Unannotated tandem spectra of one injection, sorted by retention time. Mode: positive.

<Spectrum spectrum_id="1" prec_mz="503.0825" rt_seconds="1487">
<mz_values>116.054 172.118 501.383</mz_values>
<intensity_values>35 69 100</intensity_values>
</Spectrum>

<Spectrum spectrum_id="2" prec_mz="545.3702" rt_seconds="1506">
<mz_values>543.361 545.371</mz_values>
<intensity_values>2 100</intensity_values>
</Spectrum>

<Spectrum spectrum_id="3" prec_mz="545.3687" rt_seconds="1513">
<mz_values>543.358 545.372</mz_values>
<intensity_values>1 100</intensity_values>
</Spectrum>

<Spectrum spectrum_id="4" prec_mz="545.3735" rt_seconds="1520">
<mz_values>545.371</mz_values>
<intensity_values>100</intensity_values>
</Spectrum>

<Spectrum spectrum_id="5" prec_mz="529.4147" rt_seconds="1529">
<mz_values>527.432 529.414</mz_values>
<intensity_values>5 100</intensity_values>
</Spectrum>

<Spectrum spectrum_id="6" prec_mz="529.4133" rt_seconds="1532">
<mz_values>117.093 527.433 529.412</mz_values>
<intensity_values>7 6 100</intensity_values>
</Spectrum>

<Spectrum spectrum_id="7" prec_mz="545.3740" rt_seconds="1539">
<mz_values>544.354 545.372</mz_values>
<intensity_values>1 100</intensity_values>
</Spectrum>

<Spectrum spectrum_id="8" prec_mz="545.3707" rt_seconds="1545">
<mz_values>543.360 543.426 545.372</mz_values>
<intensity_values>2 1 100</intensity_values>
</Spectrum>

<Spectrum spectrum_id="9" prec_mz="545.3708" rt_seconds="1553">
<mz_values>543.357 543.427 545.372</mz_values>
<intensity_values>2 2 100</intensity_values>
</Spectrum>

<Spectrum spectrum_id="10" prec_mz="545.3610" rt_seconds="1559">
<mz_values>544.362 545.371</mz_values>
<intensity_values>1 100</intensity_values>
</Spectrum>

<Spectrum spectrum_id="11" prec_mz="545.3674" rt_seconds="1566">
<mz_values>543.345 545.372</mz_values>
<intensity_values>2 100</intensity_values>
</Spectrum>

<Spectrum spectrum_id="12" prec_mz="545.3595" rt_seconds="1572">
<mz_values>545.372</mz_values>
<intensity_values>100</intensity_values>
</Spectrum>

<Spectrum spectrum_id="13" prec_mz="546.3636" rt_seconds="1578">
<mz_values>545.372 546.374</mz_values>
<intensity_values>100 30</intensity_values>
</Spectrum>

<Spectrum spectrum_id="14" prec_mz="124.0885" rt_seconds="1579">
<mz_values>106.065 107.073 121.090 122.097 124.089</mz_values>
<intensity_values>12 12 10 100 29</intensity_values>
</Spectrum>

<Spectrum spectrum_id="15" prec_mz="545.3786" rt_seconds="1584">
<mz_values>543.353 545.371</mz_values>
<intensity_values>2 100</intensity_values>
</Spectrum>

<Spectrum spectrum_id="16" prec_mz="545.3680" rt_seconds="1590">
<mz_values>545.372</mz_values>
<intensity_values>100</intensity_values>
</Spectrum>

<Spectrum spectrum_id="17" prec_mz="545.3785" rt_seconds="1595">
<mz_values>543.352 545.372</mz_values>
<intensity_values>1 100</intensity_values>
</Spectrum>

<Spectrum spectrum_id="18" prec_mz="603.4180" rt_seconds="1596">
<mz_values>602.486 603.416</mz_values>
<intensity_values>2 100</intensity_values>
</Spectrum>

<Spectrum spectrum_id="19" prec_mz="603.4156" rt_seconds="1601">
<mz_values>603.413</mz_values>
<intensity_values>100</intensity_values>
</Spectrum>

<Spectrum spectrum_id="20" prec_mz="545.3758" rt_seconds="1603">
<mz_values>543.354 545.371</mz_values>
<intensity_values>1 100</intensity_values>
</Spectrum>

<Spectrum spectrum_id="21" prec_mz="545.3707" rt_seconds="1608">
<mz_values>544.393 545.371</mz_values>
<intensity_values>1 100</intensity_values>
</Spectrum>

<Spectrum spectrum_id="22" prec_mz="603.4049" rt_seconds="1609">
<mz_values>603.413</mz_values>
<intensity_values>100</intensity_values>
</Spectrum>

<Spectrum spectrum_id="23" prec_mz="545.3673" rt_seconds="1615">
<mz_values>543.353 545.371</mz_values>
<intensity_values>2 100</intensity_values>
</Spectrum>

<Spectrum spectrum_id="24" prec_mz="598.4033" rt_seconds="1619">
<mz_values>598.403</mz_values>
<intensity_values>100</intensity_values>
</Spectrum>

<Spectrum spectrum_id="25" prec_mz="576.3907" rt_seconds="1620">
<mz_values>575.421 575.904 576.391</mz_values>
<intensity_values>5 1 100</intensity_values>
</Spectrum>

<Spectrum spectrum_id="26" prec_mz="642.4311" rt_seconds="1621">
<mz_values>576.390 576.889 642.430</mz_values>
<intensity_values>10 4 100</intensity_values>
</Spectrum>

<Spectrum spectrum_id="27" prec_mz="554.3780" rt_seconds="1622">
<mz_values>553.392 553.889 554.377</mz_values>
<intensity_values>1 1 100</intensity_values>
</Spectrum>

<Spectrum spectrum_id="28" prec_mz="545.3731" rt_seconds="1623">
<mz_values>545.371</mz_values>
<intensity_values>100</intensity_values>
</Spectrum>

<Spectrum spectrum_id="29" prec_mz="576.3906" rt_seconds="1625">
<mz_values>575.413 576.391</mz_values>
<intensity_values>1 100</intensity_values>
</Spectrum>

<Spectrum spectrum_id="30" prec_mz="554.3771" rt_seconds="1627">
<mz_values>554.377</mz_values>
<intensity_values>100</intensity_values>
</Spectrum>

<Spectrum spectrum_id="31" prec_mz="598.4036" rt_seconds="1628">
<mz_values>532.362 554.377 554.875 598.403</mz_values>
<intensity_values>3 1 1 100</intensity_values>
</Spectrum>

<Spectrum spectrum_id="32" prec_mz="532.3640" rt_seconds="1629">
<mz_values>531.392 532.363</mz_values>
<intensity_values>7 100</intensity_values>
</Spectrum>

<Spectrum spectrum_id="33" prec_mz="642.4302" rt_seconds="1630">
<mz_values>532.359 576.389 576.895 642.429</mz_values>
<intensity_values>3 35 10 100</intensity_values>
</Spectrum>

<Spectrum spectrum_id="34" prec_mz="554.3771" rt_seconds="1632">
<mz_values>553.392 554.377</mz_values>
<intensity_values>1 100</intensity_values>
</Spectrum>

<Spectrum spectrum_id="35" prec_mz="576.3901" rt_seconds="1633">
<mz_values>510.349 576.390</mz_values>
<intensity_values>1 100</intensity_values>
</Spectrum>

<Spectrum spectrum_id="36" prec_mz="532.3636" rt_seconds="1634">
<mz_values>531.390 532.363</mz_values>
<intensity_values>5 100</intensity_values>
</Spectrum>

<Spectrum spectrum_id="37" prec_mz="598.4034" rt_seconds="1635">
<mz_values>532.367 532.865 533.364 554.374 554.880 598.405</mz_values>
<intensity_values>7 3 1 1 1 100</intensity_values>
</Spectrum>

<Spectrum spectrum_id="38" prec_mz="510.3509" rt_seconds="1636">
<mz_values>510.351</mz_values>
<intensity_values>100</intensity_values>
</Spectrum>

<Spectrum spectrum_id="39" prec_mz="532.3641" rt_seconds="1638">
<mz_values>531.391 532.364</mz_values>
<intensity_values>8 100</intensity_values>
</Spectrum>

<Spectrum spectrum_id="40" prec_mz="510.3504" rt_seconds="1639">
<mz_values>509.290 510.350</mz_values>
<intensity_values>1 100</intensity_values>
</Spectrum>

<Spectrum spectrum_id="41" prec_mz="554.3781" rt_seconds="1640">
<mz_values>488.337 554.376</mz_values>
<intensity_values>1 100</intensity_values>
</Spectrum>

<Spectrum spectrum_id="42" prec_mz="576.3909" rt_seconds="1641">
<mz_values>510.350 510.851 576.390</mz_values>
<intensity_values>4 1 100</intensity_values>
</Spectrum>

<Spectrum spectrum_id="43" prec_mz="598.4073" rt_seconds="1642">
<mz_values>532.360 598.404</mz_values>
<intensity_values>6 100</intensity_values>
</Spectrum>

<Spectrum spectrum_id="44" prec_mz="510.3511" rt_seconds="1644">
<mz_values>508.346 510.350</mz_values>
<intensity_values>1 100</intensity_values>
</Spectrum>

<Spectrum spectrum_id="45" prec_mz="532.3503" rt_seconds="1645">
<mz_values>226.955</mz_values>
<intensity_values>100</intensity_values>
</Spectrum>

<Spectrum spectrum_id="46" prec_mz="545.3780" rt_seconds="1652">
<mz_values>510.353 510.855 545.373</mz_values>
<intensity_values>2 2 100</intensity_values>
</Spectrum>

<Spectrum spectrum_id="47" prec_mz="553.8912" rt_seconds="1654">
<mz_values>553.386 553.889 554.378</mz_values>
<intensity_values>21 8 100</intensity_values>
</Spectrum>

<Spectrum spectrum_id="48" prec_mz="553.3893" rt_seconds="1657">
<mz_values>551.344 553.388</mz_values>
<intensity_values>11 100</intensity_values>
</Spectrum>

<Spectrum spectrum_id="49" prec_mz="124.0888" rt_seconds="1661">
<mz_values>106.066 107.074 108.078 120.081 121.090 122.097 124.088</mz_values>
<intensity_values>10 15 7 5 9 100 47</intensity_values>
</Spectrum>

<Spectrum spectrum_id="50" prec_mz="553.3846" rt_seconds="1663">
<mz_values>553.386</mz_values>
<intensity_values>100</intensity_values>
</Spectrum>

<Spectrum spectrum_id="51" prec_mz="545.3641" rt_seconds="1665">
<mz_values>545.372</mz_values>
<intensity_values>100</intensity_values>
</Spectrum>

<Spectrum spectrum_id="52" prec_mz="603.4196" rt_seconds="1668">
<mz_values>603.414</mz_values>
<intensity_values>100</intensity_values>
</Spectrum>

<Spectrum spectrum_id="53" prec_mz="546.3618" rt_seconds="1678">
<mz_values>545.373 546.376</mz_values>
<intensity_values>100 30</intensity_values>
</Spectrum>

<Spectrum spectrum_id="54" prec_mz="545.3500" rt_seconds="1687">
<mz_values>226.955 543.356</mz_values>
<intensity_values>80 100</intensity_values>
</Spectrum>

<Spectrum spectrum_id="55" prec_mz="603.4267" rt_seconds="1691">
<mz_values>158.966</mz_values>
<intensity_values>100</intensity_values>
</Spectrum>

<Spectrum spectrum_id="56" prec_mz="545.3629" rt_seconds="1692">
<mz_values>545.372</mz_values>
<intensity_values>100</intensity_values>
</Spectrum>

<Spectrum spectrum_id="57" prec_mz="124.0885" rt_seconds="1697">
<mz_values>106.067 107.072 108.076 120.084 121.088 122.098 124.088</mz_values>
<intensity_values>16 17 5 4 15 100 61</intensity_values>
</Spectrum>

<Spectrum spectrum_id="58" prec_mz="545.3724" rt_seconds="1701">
<mz_values>226.952 543.355 545.370</mz_values>
<intensity_values>1 1 100</intensity_values>
</Spectrum>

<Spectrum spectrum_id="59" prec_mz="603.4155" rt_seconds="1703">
<mz_values>603.415 603.507</mz_values>
<intensity_values>100 3</intensity_values>
</Spectrum>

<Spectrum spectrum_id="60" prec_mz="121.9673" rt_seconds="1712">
<mz_values>106.066 107.073 120.081</mz_values>
<intensity_values>70 100 21</intensity_values>
</Spectrum>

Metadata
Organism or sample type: Desmonostoc sp.
MS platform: impact
Sample: fraction: BB3; strain: Cc2 (strain 142)
Project: Fractionation of strain 142 and 5
